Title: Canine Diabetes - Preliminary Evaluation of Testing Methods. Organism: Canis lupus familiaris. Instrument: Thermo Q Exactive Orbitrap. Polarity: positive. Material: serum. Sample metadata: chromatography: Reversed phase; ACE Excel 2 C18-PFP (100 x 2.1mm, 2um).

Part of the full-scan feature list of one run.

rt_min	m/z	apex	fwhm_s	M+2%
0.71	244.0785	3.0e5	2	-
0.71	149.9993	2.6e5	2	-
0.71	417.0487	2.5e5	1	-
0.71	124.8971	2.4e5	2	-
0.71	94.0054	1.6e5	1	-
0.71	223.9850	1.6e5	1	-
0.71	111.0803	1.6e5	1	-
0.72	359.0907	6.8e5	1	-
0.72	187.0298	6.4e5	2	-
0.72	371.1025	5.0e5	1	-
0.72	316.0542	4.7e5	1	-
0.72	271.0772	4.5e5	1	-
0.72	338.0357	3.5e5	1	-
0.72	104.0340	1.5e5	2	-
0.72	337.1084	5.8e5	2	-
0.72	225.1203	2.0e5	1	-
0.72	129.0657	1.8e5	3	-
0.72	217.0674	1.5e5	3	-
0.72	190.1556	1.5e5	2	-
0.72	101.0708	1.0e6	3	-
0.72	205.0675	7.1e5	2	-
0.72	115.0754	5.4e5	12	-
0.72	349.1211	4.8e5	2	-
0.72	167.0211	3.1e5	3	-
0.72	215.0690	2.7e5	1	-
0.73	180.0862	1.3e6	4	-
0.73	171.0888	9.3e5	2	-
0.73	265.0687	5.9e5	2	-
0.73	206.1238	2.5e5	1	-
0.73	114.5622	2.3e5	1	-
0.73	81.0442	2.2e5	1	-
0.73	133.0684	6.6e5	2	-
0.73	115.0387	3.8e5	3	-
0.73	342.1381	3.4e5	2	-
0.73	96.0676	2.7e5	2	-
0.73	81.0335	2.1e5	2	-
0.73	183.0857	1.8e5	2	-
0.73	247.0593	1.7e5	1	-
0.73	293.1443	1.6e5	2	-
0.73	109.0283	8.3e5	2	-
0.73	204.0859	4.3e5	2	-
0.73	106.0862	4.0e5	2	-
0.73	168.0653	2.7e5	1	-
0.73	290.0745	2.6e5	2	-
0.73	86.0600	2.1e5	6	-
0.73	343.1225	1.7e5	2	-
0.74	117.0544	1.0e6	3	-
0.74	357.1061	3.3e5	2	-
0.74	143.1066	2.5e5	8	-
0.74	224.0955	2.0e5	2	-
0.74	154.0472	1.2e6	3	-
0.74	174.0189	1.0e6	2	-
0.74	390.1045	8.4e5	1	-
0.74	229.0484	2.7e5	1	-
0.74	407.0746	2.1e5	2	-
0.74	274.0892	1.8e5	1	-
0.75	296.0652	4.7e5	2	-
0.75	263.0846	2.8e5	2	-
0.75	212.1022	1.7e5	2	-
0.75	177.1229	8.7e5	1	-
0.75	468.1402	4.1e5	1	-
0.75	240.1311	4.7e5	2	-
0.75	334.1034	3.2e5	1	-
0.75	252.1071	2.9e5	2	-
0.76	205.1542	1.0e6	2	-
0.76	263.1106	6.7e5	2	-
0.76	154.1336	4.3e5	2	-
0.76	376.0832	2.0e5	1	-
0.76	83.0215	8.9e5	4	-
0.76	325.0541	2.2e5	2	-
0.76	186.0734	1.8e5	3	-
0.76	220.1050	9.4e5	1	-
0.76	75.0440	2.9e5	1	-
0.76	102.0660	2.7e5	3	-
0.76	210.9674	2.2e5	2	-
0.76	205.0239	1.9e5	2	-
0.77	353.0800	1.2e6	1	9
0.77	214.0582	1.0e6	2	7
0.77	363.1298	4.0e5	2	-
0.77	331.0968	3.7e5	2	-
0.77	144.9920	2.9e5	5	-
0.77	178.1070	2.9e5	3	-
0.77	252.1334	1.6e5	1	-
0.77	375.0613	1.6e5	2	-
0.77	170.0419	4.7e5	2	-
0.77	305.1132	1.2e6	1	-
0.77	156.0418	1.1e6	1	-
0.77	235.1397	9.4e5	1	-
0.77	173.0553	6.9e5	2	-
0.77	315.1628	6.9e5	1	-
0.77	305.2174	2.7e5	1	-
0.77	358.2074	2.5e5	1	-
0.77	373.1795	2.5e5	1	-
0.78	164.1280	1.3e6	1	-
0.78	306.2125	1.2e6	1	-
0.78	210.0165	9.9e5	2	5
0.78	164.0916	9.7e5	3	-
0.78	220.0664	5.5e5	2	-
0.78	74.0233	4.4e5	2	-
0.78	237.0384	2.2e5	2	-
